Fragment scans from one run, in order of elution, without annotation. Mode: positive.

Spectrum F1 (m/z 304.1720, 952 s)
(69.036, 6);(98.978, 4);(104.992, 5);(111.117, 5);(113.060, 100);(183.953, 10);(199.169, 6);(212.243, 4);(244.011, 5);(262.983, 17);(287.151, 15);(287.221, 4);(304.174, 20).

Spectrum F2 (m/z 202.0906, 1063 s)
(82.015, 5);(82.999, 24);(98.976, 5);(100.025, 5);(100.974, 11);(101.009, 7);(101.951, 6);(124.024, 29);(142.035, 100);(143.036, 7);(160.046, 11);(160.989, 7);(167.105, 7);(167.974, 3);(202.092, 4).

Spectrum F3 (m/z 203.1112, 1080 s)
(82.999, 94);(95.063, 3);(96.068, 6);(98.978, 5);(101.009, 100);(101.951, 3);(101.973, 3);(109.082, 3);(111.006, 12);(119.018, 6);(125.071, 13);(143.019, 25);(143.055, 71);(155.081, 6);(161.030, 6);(161.067, 8);(167.081, 10);(185.091, 10);(186.117, 3);(203.112, 25).

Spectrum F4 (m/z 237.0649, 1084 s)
(88.937, 6);(98.976, 17);(114.953, 5);(116.968, 100);(134.979, 9);(152.990, 3);(158.996, 8);(159.032, 6);(195.036, 92).

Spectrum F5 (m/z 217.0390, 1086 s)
(54.988, 6);(71.952, 6);(97.993, 4);(98.976, 100);(114.919, 14);(116.983, 3);(157.019, 26);(158.014, 42);(159.032, 3);(174.940, 6).

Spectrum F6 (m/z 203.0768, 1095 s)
(82.999, 100);(96.068, 3);(98.975, 4);(100.981, 5);(101.008, 94);(101.971, 5);(111.007, 9);(119.022, 9);(125.066, 3);(143.021, 24);(143.054, 86);(155.081, 4);(161.065, 14);(162.007, 4);(203.073, 7).

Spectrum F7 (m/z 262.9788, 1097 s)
(82.999, 47);(98.977, 7);(100.979, 3);(101.009, 81);(101.973, 10);(104.993, 11);(111.001, 4);(119.018, 6);(142.034, 4);(143.019, 58);(143.056, 100);(161.027, 6);(161.066, 21);(161.988, 6);(162.005, 5);(180.981, 5);(195.034, 8);(202.969, 6);(203.037, 11);(203.077, 59);(203.112, 54);(221.086, 5);(262.982, 31).

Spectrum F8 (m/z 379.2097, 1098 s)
(98.976, 3);(154.932, 11);(172.942, 8);(196.943, 13);(214.953, 100);(232.964, 7);(256.964, 28);(256.999, 14);(257.967, 5);(258.963, 44);(260.954, 3);(275.014, 5);(319.000, 10).

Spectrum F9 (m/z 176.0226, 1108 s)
(58.068, 8);(59.074, 5);(98.975, 27);(118.087, 100);(158.011, 15).

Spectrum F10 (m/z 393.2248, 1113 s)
(98.975, 15);(113.134, 9);(149.024, 91);(167.035, 11);(195.035, 14);(195.048, 9);(212.915, 10);(214.951, 14);(216.950, 53);(232.981, 41);(234.883, 16);(250.994, 11);(254.940, 11);(256.964, 27);(271.940, 17);(272.912, 18);(272.937, 22);(272.956, 19);(272.969, 16);(289.945, 16);(290.874, 19);(290.922, 21);(290.951, 13);(293.006, 12);(314.852, 9);(330.887, 11);(332.855, 11);(333.037, 14);(333.098, 14);(352.041, 14);(374.939, 100);(374.990, 31);(376.258, 26);(376.267, 11);(376.295, 22);(393.221, 53).

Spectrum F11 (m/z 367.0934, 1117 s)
(59.063, 61);(175.010, 3);(256.966, 5);(263.014, 8);(309.041, 100);(340.082, 12);(367.093, 82).

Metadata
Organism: Homo sapiens
Run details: method: positive mode QTOF; material: fasted plasma; clinical group: bipolar disorder (type I)
Dataset: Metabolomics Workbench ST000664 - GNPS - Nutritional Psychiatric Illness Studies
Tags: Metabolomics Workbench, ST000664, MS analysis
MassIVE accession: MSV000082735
